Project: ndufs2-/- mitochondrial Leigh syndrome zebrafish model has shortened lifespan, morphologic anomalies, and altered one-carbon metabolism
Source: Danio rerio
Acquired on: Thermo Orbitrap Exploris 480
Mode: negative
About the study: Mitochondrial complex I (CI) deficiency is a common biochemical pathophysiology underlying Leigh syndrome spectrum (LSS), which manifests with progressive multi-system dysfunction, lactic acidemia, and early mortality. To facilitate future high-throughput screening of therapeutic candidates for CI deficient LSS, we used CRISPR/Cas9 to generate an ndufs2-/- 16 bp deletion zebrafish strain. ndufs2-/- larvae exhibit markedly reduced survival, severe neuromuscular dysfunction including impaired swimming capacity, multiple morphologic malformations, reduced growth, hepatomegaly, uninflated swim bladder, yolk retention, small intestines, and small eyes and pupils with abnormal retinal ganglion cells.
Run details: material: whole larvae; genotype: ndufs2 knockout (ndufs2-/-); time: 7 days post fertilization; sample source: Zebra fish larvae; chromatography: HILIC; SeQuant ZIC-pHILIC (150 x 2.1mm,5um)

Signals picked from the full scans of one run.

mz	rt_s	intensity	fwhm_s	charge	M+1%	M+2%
261.029	525	4.0e5	9	-	-	-
854.129	525	2.0e5	6	-	-	-
523.014	525	1.9e5	11	-	-	-
174.008	525	1.7e5	10	-	-	-
752.134	525	1.3e5	11	-	-	-
173.119	525	1.2e5	14	-	-	-
261.110	526	1.2e6	10	-	-	-
247.985	526	1.1e6	14	-	-	-
281.046	526	7.7e5	10	-	-	-
352.998	526	6.4e5	11	-	-	-
251.024	526	4.8e5	10	-	-	-
1065.165	526	3.3e5	7	2	79	-
815.168	526	2.4e5	10	-	-	-
352.052	526	1.9e5	10	-	-	-
205.061	526	1.8e5	34	-	-	-
277.014	526	1.8e5	10	-	-	-
260.126	526	1.4e5	10	-	-	-
186.041	526	1.3e5	29	-	-	-
159.030	528	1.1e6	13	-	-	-
817.112	528	6.3e5	10	1	25	-
432.097	528	5.2e5	9	-	-	-
1028.148	528	4.6e5	9	-	-	-
243.099	528	3.6e5	13	-	-	-
960.149	528	3.1e5	16	-	-	-
108.021	528	3.0e5	9	-	-	-
274.142	528	2.5e5	9	-	-	-
194.013	528	2.3e5	14	-	-	-
270.031	528	2.2e5	7	-	-	-
198.959	528	2.2e5	7	-	-	-
606.051	528	1.8e5	7	-	-	-
168.991	529	2.1e6	9	-	-	-
224.024	529	1.8e6	9	-	-	-
202.036	529	1.4e6	7	-	-	-
322.045	529	1.0e6	11	-	-	-
99.009	529	7.1e5	7	-	-	-
126.031	529	6.1e5	33	-	-	-
606.060	529	5.3e5	10	-	-	-
380.027	529	4.0e5	6	-	-	-
354.994	529	3.9e5	11	-	-	-
960.316	529	2.7e5	7	-	-	-
